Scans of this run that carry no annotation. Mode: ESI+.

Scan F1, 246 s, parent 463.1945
<peaks>
101.0592 6
137.0952 8
174.0921 6
212.1661 5
227.1270 6
245.1396 5
247.0961 5
254.2005 6
255.1087 6
255.1545 9
258.1917 5
276.2020 7
295.2393 7
319.2184 5
325.1495 5
383.1579 6
387.2782 6
443.2689 19
460.3371 14
461.2516 6
461.3103 7
463.1945 100
</peaks>

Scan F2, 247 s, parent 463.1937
<peaks>
81.0687 6
95.0855 6
101.0585 4
121.0843 4
121.1037 5
133.1019 7
135.0609 4
139.0755 4
153.0217 4
164.0784 5
164.1071 5
186.1363 5
227.1250 10
255.1564 5
279.1241 7
307.1532 5
424.2990 6
443.2581 4
460.2754 5
460.3508 5
461.2806 6
463.1978 100
</peaks>

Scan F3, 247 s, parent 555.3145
<peaks>
80.0606 4
81.0696 5
86.0984 5
97.1005 6
119.0799 4
135.0728 4
139.0752 4
143.1039 6
153.0927 7
169.0854 6
220.1389 4
225.1163 5
237.0935 4
269.0599 4
336.1913 4
448.2358 4
462.2722 5
497.3779 4
509.3041 4
553.2538 5
553.3521 5
555.3134 100
</peaks>

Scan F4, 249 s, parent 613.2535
<peaks>
125.0576 7
153.0234 13
171.0281 8
189.1156 7
191.0390 7
195.0320 12
199.0280 8
209.0508 17
213.0420 15
213.1126 15
217.0337 7
227.0582 32
227.1301 28
231.0521 12
245.0688 49
263.0846 10
285.1103 7
301.0949 19
365.1511 8
443.1546 8
611.3539 11
613.2556 100
</peaks>

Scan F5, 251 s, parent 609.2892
<peaks>
95.0477 6
95.0889 5
131.0866 5
133.0667 6
153.0522 4
189.0395 5
190.1107 4
209.0793 11
227.1242 5
231.1245 4
259.0824 4
323.1953 4
365.1374 15
370.2247 4
413.2674 4
421.1883 7
435.1927 5
436.1925 5
588.3303 4
607.2990 8
607.3602 4
609.2886 100
</peaks>

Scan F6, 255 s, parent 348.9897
<peaks>
84.9621 17
98.9854 52
99.9912 17
100.9981 16
139.0154 24
146.1253 16
174.9898 45
175.1483 18
175.9979 16
176.9897 17
197.1182 17
217.0680 19
252.9950 16
253.1936 15
257.1749 16
269.1078 17
272.9809 65
274.9766 28
304.9052 15
343.1611 17
347.2666 16
348.9921 100
</peaks>

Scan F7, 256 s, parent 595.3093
<peaks>
99.0796 5
121.0913 5
123.0806 7
125.0954 8
135.0804 4
138.0950 4
171.0817 4
189.1076 5
198.0258 5
209.0772 9
227.1313 7
235.0707 4
261.1127 5
264.1292 4
335.1837 4
349.2176 4
407.2049 6
409.2211 7
437.1990 4
488.3088 5
593.3298 5
595.3100 100
</peaks>

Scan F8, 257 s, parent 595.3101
<peaks>
81.0702 8
83.0863 5
97.1006 6
123.0790 7
135.0834 4
145.0984 8
197.0930 6
209.0781 12
210.0841 6
235.1295 6
279.1992 4
319.1399 4
335.1635 4
382.1875 5
407.2036 4
409.2231 5
435.1903 7
592.3706 5
592.4177 5
593.3405 9
593.3843 5
595.3115 100
</peaks>

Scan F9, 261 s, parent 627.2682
<peaks>
121.0645 9
125.0950 7
135.1129 7
157.0841 10
171.1036 13
172.1094 8
195.1084 8
210.0825 9
213.0451 11
223.0683 11
227.0596 11
227.1292 23
245.0699 15
263.0793 17
311.1574 9
337.1098 8
439.1606 8
445.3400 8
624.3150 50
625.3129 22
625.3914 7
627.2676 100
</peaks>

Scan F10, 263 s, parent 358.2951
<peaks>
85.0279 48
85.0995 4
105.0383 7
123.0835 3
162.1100 4
163.0742 21
189.0938 3
197.1573 3
197.1940 10
213.0710 3
229.0739 4
245.0819 5
263.1248 4
289.1891 3
299.2174 25
300.2254 4
301.1014 4
305.1278 3
312.1960 3
338.2652 4
356.2397 4
358.2972 100
</peaks>

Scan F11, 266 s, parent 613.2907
<peaks>
81.0695 12
93.0697 12
111.0832 19
113.0966 12
133.0956 24
149.0958 12
165.0117 16
171.1066 14
209.0544 15
214.1420 14
227.1269 34
245.0681 32
276.0777 17
283.0879 12
285.1053 19
289.1718 15
295.0766 16
301.0956 35
367.2384 12
610.3442 19
611.3703 21
613.2924 100
</peaks>

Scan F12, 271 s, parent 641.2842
<peaks>
97.1001 6
125.0929 8
153.0248 7
165.0243 3
171.0348 4
171.1005 7
189.0440 3
189.1130 5
209.0476 14
210.0521 3
213.1147 3
227.0604 24
227.1280 23
228.1274 4
245.0701 25
263.0795 14
301.0991 8
453.1805 10
471.1849 4
638.3469 4
639.3404 4
641.2863 100
</peaks>

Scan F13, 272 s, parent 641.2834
<peaks>
125.0944 8
149.0636 7
153.0231 5
171.0992 7
179.0344 6
197.0448 7
209.0460 9
227.0590 28
227.1285 26
228.0638 6
228.1345 6
245.0689 17
263.0811 13
267.0899 5
319.1137 5
337.1078 6
453.1863 10
471.2010 16
621.3561 5
638.3156 7
639.3400 10
641.2794 100
</peaks>

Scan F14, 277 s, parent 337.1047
<peaks>
317.1670 2
335.2203 50
337.1049 100
</peaks>

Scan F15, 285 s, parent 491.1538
<peaks>
105.0332 21
149.0593 18
160.9908 8
179.0016 7
197.0124 6
215.0222 5
334.0968 100
335.0994 9
</peaks>

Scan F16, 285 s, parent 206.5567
<peaks>
95.0485 9
105.0329 100
106.0374 6
147.9837 5
160.9921 13
179.0035 6
197.0130 9
</peaks>

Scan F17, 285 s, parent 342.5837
<peaks>
77.0375 6
105.0329 100
106.0366 9
149.0595 44
150.0628 5
163.0745 7
212.9853 5
238.9997 6
265.0122 7
283.0285 30
284.0304 4
</peaks>

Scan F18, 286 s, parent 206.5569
<peaks>
77.0377 10
105.0333 100
106.0370 7
160.9871 11
178.9999 13
197.0148 19
</peaks>

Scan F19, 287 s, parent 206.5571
<peaks>
77.0372 11
105.0333 100
106.0381 15
115.0399 4
116.9984 10
160.9901 9
178.9997 8
182.9731 4
184.0051 4
195.0513 5
197.0108 16
</peaks>

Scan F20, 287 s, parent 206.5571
<peaks>
105.0329 100
179.0003 8
195.0492 9
197.0135 11
</peaks>

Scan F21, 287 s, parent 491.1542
<peaks>
105.0332 23
149.0588 20
160.9920 7
179.0002 7
197.0107 6
334.0962 100
335.0983 8
</peaks>

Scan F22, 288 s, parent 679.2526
<peaks>
149.0583 8
160.9930 4
179.0051 6
223.1356 5
337.1060 50
338.1089 11
363.1437 4
365.1368 100
366.1354 18
619.2318 10
</peaks>

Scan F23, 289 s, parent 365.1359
<peaks>
109.0951 4
110.0631 4
127.0784 4
153.0571 3
187.1471 4
209.1884 4
216.1051 5
243.0970 5
263.0808 4
280.1350 4
311.2637 4
322.1380 4
333.1849 4
334.0988 6
341.1336 15
342.0283 4
354.7755 5
359.0863 4
359.1347 9
363.2161 13
363.2510 12
365.1382 100
</peaks>

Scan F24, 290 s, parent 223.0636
<peaks>
77.0374 48
100.9876 100
105.0330 72
109.0612 58
119.0445 51
120.0523 52
151.0231 67
155.0786 62
157.0188 81
159.1191 48
160.9896 46
163.0335 61
171.0668 46
171.9707 72
172.0957 90
178.9653 77
198.1123 51
205.1206 51
207.0418 81
208.0478 71
209.0165 58
215.1017 70
</peaks>

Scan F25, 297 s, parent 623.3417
<peaks>
97.1023 11
149.0595 9
153.0988 9
204.9791 9
211.0910 9
225.9281 10
227.9247 14
228.9081 16
241.9532 10
248.9735 9
267.9372 20
289.9470 11
329.1619 9
331.9520 11
337.1060 11
351.9698 11
393.9713 9
620.3403 8
621.3214 8
621.3535 10
621.4100 10
623.3421 100
</peaks>

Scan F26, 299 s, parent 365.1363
<peaks>
105.0334 5
119.0865 5
131.0045 5
133.0881 5
143.0905 7
175.0287 5
182.1588 5
185.0467 5
203.0401 5
207.0995 5
237.0839 5
242.2085 6
243.1051 8
244.1050 5
288.1974 7
295.0192 5
302.9050 5
313.0844 10
326.0176 7
349.2673 5
363.2693 5
365.1392 100
</peaks>

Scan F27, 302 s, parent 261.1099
<peaks>
110.9762 12
118.0634 9
173.0421 9
175.0202 8
175.0833 12
178.9940 15
205.1799 5
215.0069 11
217.0846 9
261.1115 100
</peaks>

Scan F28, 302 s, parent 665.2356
<peaks>
123.0773 4
144.0940 4
173.0964 4
185.1366 4
247.1646 5
337.1057 42
338.1074 15
351.1198 100
352.1210 20
353.1151 4
663.4116 6
</peaks>

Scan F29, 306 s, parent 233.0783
<peaks>
95.0472 86
95.0724 86
97.0628 100
101.0301 95
102.0275 88
115.0662 29
116.9879 81
118.0696 81
134.1006 88
153.0228 57
167.9486 69
179.0041 71
181.0040 45
184.0294 48
195.0373 83
213.1261 81
216.1597 98
217.1936 74
</peaks>

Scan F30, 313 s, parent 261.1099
<peaks>
95.0820 13
121.0967 7
127.0730 11
136.9911 8
145.0245 9
164.9400 3
179.0374 8
183.1745 10
185.0461 14
185.9711 9
195.0713 9
205.0392 9
209.8900 6
219.0114 8
226.1126 9
236.1593 14
243.0567 7
249.9251 16
255.0367 10
261.1129 100
</peaks>

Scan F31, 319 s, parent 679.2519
<peaks>
337.1050 100
338.1080 18
365.1369 57
366.1410 12
</peaks>

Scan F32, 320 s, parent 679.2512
<peaks>
337.1050 100
338.1080 21
365.1359 61
366.1413 10
</peaks>

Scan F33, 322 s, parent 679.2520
<peaks>
97.0991 7
105.0331 11
119.0900 7
125.1443 9
221.1411 9
243.1422 7
335.2169 8
337.0347 7
337.1040 100
338.1060 21
339.1108 8
351.1877 12
365.0964 8
365.1368 72
366.1439 18
367.1413 7
421.3846 6
514.2417 6
665.1017 6
676.3998 25
676.9067 11
677.4070 12
</peaks>

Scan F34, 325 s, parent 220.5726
<peaks>
77.0370 6
95.0506 8
105.0332 100
106.0359 11
132.9721 6
144.0651 9
146.9715 8
147.9786 7
160.9906 40
163.0736 10
164.9531 6
165.9930 7
170.0125 7
179.0005 29
193.0255 7
197.0108 39
199.0150 12
200.9954 6
203.0269 8
205.1833 9
209.0606 14
215.0226 11
</peaks>

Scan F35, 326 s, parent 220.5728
<peaks>
81.0323 7
105.0327 100
106.0368 14
132.9716 8
150.9812 10
160.9910 16
163.0742 6
179.0006 10
180.0019 5
188.1102 5
194.9779 4
197.0141 22
215.0225 18
218.0685 5
</peaks>

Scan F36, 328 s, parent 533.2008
<peaks>
105.0328 54
160.9909 13
163.0751 31
164.0786 5
179.0019 12
197.0124 11
215.0216 9
301.1099 21
362.1276 100
363.1309 15
399.1138 7
503.1376 14
504.1415 5
521.1494 5
</peaks>

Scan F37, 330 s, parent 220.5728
<peaks>
77.0378 12
105.0327 100
106.0366 5
117.0001 4
148.9846 4
160.9917 11
163.0738 22
179.0023 19
197.0141 20
209.0607 6
215.0229 24
</peaks>

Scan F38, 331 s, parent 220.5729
<peaks>
77.0382 19
81.0302 4
105.0319 100
106.0372 13
113.9644 4
120.0850 4
120.9923 5
139.9874 5
150.9846 8
163.0757 23
164.9902 5
165.9989 9
179.0009 26
179.9708 4
180.0078 5
197.0147 30
209.0674 6
211.0259 4
211.1364 4
215.0280 25
218.0687 8
</peaks>

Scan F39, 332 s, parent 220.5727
<peaks>
77.0380 14
81.0330 5
95.0475 8
105.0334 100
106.0354 4
117.0009 5
128.9656 4
150.9843 12
152.9599 4
160.9887 23
163.0742 10
179.0015 16
197.0110 19
215.0273 12
</peaks>

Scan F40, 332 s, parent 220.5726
<peaks>
77.0382 8
105.0329 100
106.0355 10
160.9902 8
163.0732 21
179.0020 12
197.0134 12
215.0241 11
</peaks>

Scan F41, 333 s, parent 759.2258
<peaks>
99.0787 12
105.0310 8
131.0676 8
133.0842 15
160.9925 10
163.0748 9
177.1106 10
179.0038 11
188.1040 9
197.0134 16
215.0210 12
291.2298 8
365.1371 8
381.0952 12
399.1093 11
417.0725 12
419.0733 9
435.0305 8
435.0909 100
436.0998 11
437.0862 18
757.4515 10
</peaks>

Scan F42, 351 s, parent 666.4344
<peaks>
86.0957 4
124.9986 9
184.0732 100
185.0750 9
663.4653 55
664.4122 6
664.4719 25
666.4319 42
</peaks>

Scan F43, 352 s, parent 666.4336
<peaks>
124.9986 5
184.0731 54
185.0789 4
663.4667 100
664.4688 38
666.4344 17
</peaks>

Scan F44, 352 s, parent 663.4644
<peaks>
86.0943 2
89.0592 2
97.1016 1
124.9979 3
133.0835 2
184.0731 33
185.0762 2
188.1038 2
365.1371 2
496.3354 1
661.3871 2
661.4445 4
661.8956 2
663.4655 100
</peaks>

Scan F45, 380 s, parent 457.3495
<peaks>
79.0537 3
81.0687 2
95.0860 3
123.0452 2
126.0942 2
133.0899 3
144.0802 2
147.1131 2
203.1769 2
207.1727 2
229.1628 3
237.1638 2
240.9846 2
247.1652 2
277.0048 4
373.3272 2
415.3020 2
418.6555 2
454.3378 2
454.8056 2
455.3504 4
457.3491 100
</peaks>

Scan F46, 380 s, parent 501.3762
<peaks>
85.0993 2
117.0879 2
119.0866 2
121.1045 2
129.0705 2
151.1461 2
178.1301 2
217.1413 2
247.1366 1
258.0205 2
279.0642 2
312.2281 2
336.2276 2
351.2914 2
356.6907 2
415.1821 3
433.1996 2
443.3438 3
457.2689 2
459.3122 2
487.3133 2
501.3765 100
</peaks>

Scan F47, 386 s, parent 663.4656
<peaks>
93.0696 1
121.1025 2
125.0990 1
126.0972 1
143.1676 2
147.1001 1
213.1163 1
217.1269 1
321.1765 2
325.1947 1
335.2421 2
337.1035 23
338.1097 3
347.2605 3
348.2892 1
412.2076 2
460.2118 1
475.3436 2
505.2823 2
627.4572 1
660.5274 1
663.4639 100
</peaks>

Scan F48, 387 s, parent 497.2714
<peaks>
89.0581 2
124.0747 1
133.0877 3
136.1235 1
149.0972 1
159.1134 2
160.9959 1
177.1116 2
188.1050 1
191.1037 1
191.1764 2
255.0401 2
283.1674 2
299.0892 1
409.3134 2
413.3437 2
441.2110 5
441.3332 2
479.3893 2
494.3109 3
495.3541 3
497.2754 100
</peaks>

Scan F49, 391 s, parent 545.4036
<peaks>
77.0355 4
93.0713 4
95.0084 6
95.0854 5
97.1062 4
121.1048 4
125.0609 4
150.0661 5
151.1283 4
261.1125 4
306.2407 5
313.2646 4
320.9216 4
322.0781 4
345.2285 5
363.1923 4
373.2691 5
478.1989 4
509.3725 6
525.3491 4
527.3547 4
545.4028 100
</peaks>

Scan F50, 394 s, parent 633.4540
<peaks>
91.0511 3
124.0737 3
159.1149 3
185.0961 5
190.1358 3
260.0493 3
270.1307 3
273.1505 3
337.1104 5
356.0696 3
443.3511 5
459.3611 3
465.2713 4
511.3462 3
514.2883 4
549.4440 3
630.2311 14
630.4410 5
631.2465 4
631.3872 5
631.4363 7
633.4526 100
</peaks>

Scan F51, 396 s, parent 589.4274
<peaks>
115.0380 4
128.1577 5
131.0886 4
133.1022 3
157.0861 4
159.1028 4
181.0542 3
197.0866 4
234.1235 4
239.0843 4
251.0968 7
251.1181 4
263.0959 3
265.1632 3
336.2739 3
355.2636 3
377.2754 3
424.8054 3
544.4329 3
551.3490 3
586.3931 3
589.4276 100
</peaks>

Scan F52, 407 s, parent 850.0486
<peaks>
83.0844 5
95.0465 5
141.0165 5
205.1190 6
207.1151 8
208.1335 5
227.9258 10
243.9454 6
245.9358 7
267.9967 6
271.0518 6
289.0709 6
299.9232 9
325.1095 5
376.0395 5
566.2159 5
593.2516 6
675.9905 8
808.0027 100
808.9969 7
846.5498 8
850.0505 19
</peaks>

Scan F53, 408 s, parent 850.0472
<peaks>
85.1027 7
190.0897 6
221.9802 7
227.9259 7
228.9150 12
243.9392 9
245.9394 15
246.9183 9
272.9188 8
365.1429 12
381.1386 7
451.9540 10
457.3045 8
494.3642 7
543.9744 8
669.4781 6
675.9783 11
676.4460 8
808.0035 100
809.0479 15
846.3373 10
847.4882 6
</peaks>

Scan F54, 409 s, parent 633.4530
<peaks>
93.0709 5
95.0844 4
111.0797 4
132.9952 4
135.1187 8
143.0847 4
159.1169 7
191.0084 4
216.1161 4
229.1611 4
231.8626 4
247.0325 5
288.1171 5
309.2836 4
313.1838 4
320.1990 5
484.3562 4
551.2618 4
630.4194 4
631.3613 4
631.4286 7
633.4553 100
</peaks>

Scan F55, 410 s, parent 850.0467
<peaks>
245.9345 8
247.9349 6
253.9912 4
263.0930 6
293.0291 4
319.9290 5
337.1188 6
452.1998 4
487.2973 4
523.9478 11
543.9744 8
548.3335 5
563.9617 10
616.8138 5
675.9799 12
696.0176 4
787.0648 5
807.9327 9
808.0042 100
809.0001 16
848.5230 7
850.0418 10
</peaks>

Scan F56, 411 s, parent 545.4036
<peaks>
99.1194 7
119.0825 4
121.0246 4
135.1179 4
139.1602 6
155.0814 5
166.9152 5
170.9668 4
183.0829 4
225.1329 4
229.9225 5
281.2343 5
283.0394 4
292.1176 4
369.2564 4
376.1768 4
411.2289 4
431.2320 7
432.2526 6
446.3152 5
452.5021 5
545.4064 100
</peaks>

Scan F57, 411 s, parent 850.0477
<peaks>
85.0288 7
113.0612 8
184.0692 9
187.0100 7
227.1249 8
228.9119 14
245.9314 8
250.9064 8
440.0138 7
505.3096 8
538.2475 8
543.9667 8
655.9670 9
675.9757 14
711.2030 7
786.0816 8
808.0034 100
809.0051 31
810.0092 7
847.4674 17
847.5168 15
850.0596 10
</peaks>

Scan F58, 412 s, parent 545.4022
<peaks>
80.0546 6
83.0848 8
113.0946 4
118.0756 5
135.1129 5
163.1121 5
229.9158 5
231.1253 5
247.1134 4
253.1879 5
268.3077 5
297.1588 5
336.2071 4
337.1079 7
346.2072 6
367.3178 6
375.1666 9
431.2440 12
452.2384 5
487.2911 7
542.3902 6
545.4028 100
</peaks>

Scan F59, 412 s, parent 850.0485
<peaks>
83.0840 5
93.0691 5
152.0477 4
173.9939 5
215.1324 7
225.9228 5
245.9356 11
246.9228 8
337.0956 5
356.1954 5
373.1387 5
523.9481 5
543.9644 6
563.9677 10
583.9675 9
609.7997 5
675.9789 10
807.9996 100
809.0046 12
847.4842 6
847.5673 9
850.0527 12
</peaks>

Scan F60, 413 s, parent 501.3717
<peaks>
97.1023 5
121.0981 4
157.0993 4
160.0156 4
165.1385 4
189.1284 4
191.1708 4
200.1533 3
203.1479 5
241.0012 4
306.6930 4
357.1891 4
368.2899 6
445.5420 4
450.2336 7
454.3481 4
459.2874 4
476.2688 5
498.2865 6
499.1592 3
499.3155 6
501.3752 100
</peaks>

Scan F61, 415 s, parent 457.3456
<peaks>
83.0847 5
95.0194 5
97.1016 8
105.0693 5
135.1238 5
136.1240 4
139.0729 7
159.0833 5
161.1319 5
163.1131 6
165.1282 8
167.1384 4
215.1516 4
223.1058 4
229.1037 4
231.1781 12
233.7950 4
257.1643 5
409.7469 5
410.3413 5
439.3381 7
457.3499 100
</peaks>

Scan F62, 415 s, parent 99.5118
<peaks>
78.9968 20
88.0029 100
96.0100 23
97.0093 63
98.0083 15
</peaks>

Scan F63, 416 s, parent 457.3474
<peaks>
95.0834 19
118.0836 10
133.1050 9
142.0802 9
145.0592 9
149.1004 9
151.1167 9
161.0735 9
170.0632 9
179.1157 9
185.0793 16
206.1145 11
211.1872 9
213.1638 9
319.1982 10
338.7105 9
355.3012 14
387.2811 10
407.7495 9
414.8278 9
439.3224 10
457.3510 100
</peaks>

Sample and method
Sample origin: Homo sapiens
MS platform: maXis
Material: stool
Clinical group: vaginal birth
Extract: 90% EtOH
Treatment: antibiotic use within <1 month
Study: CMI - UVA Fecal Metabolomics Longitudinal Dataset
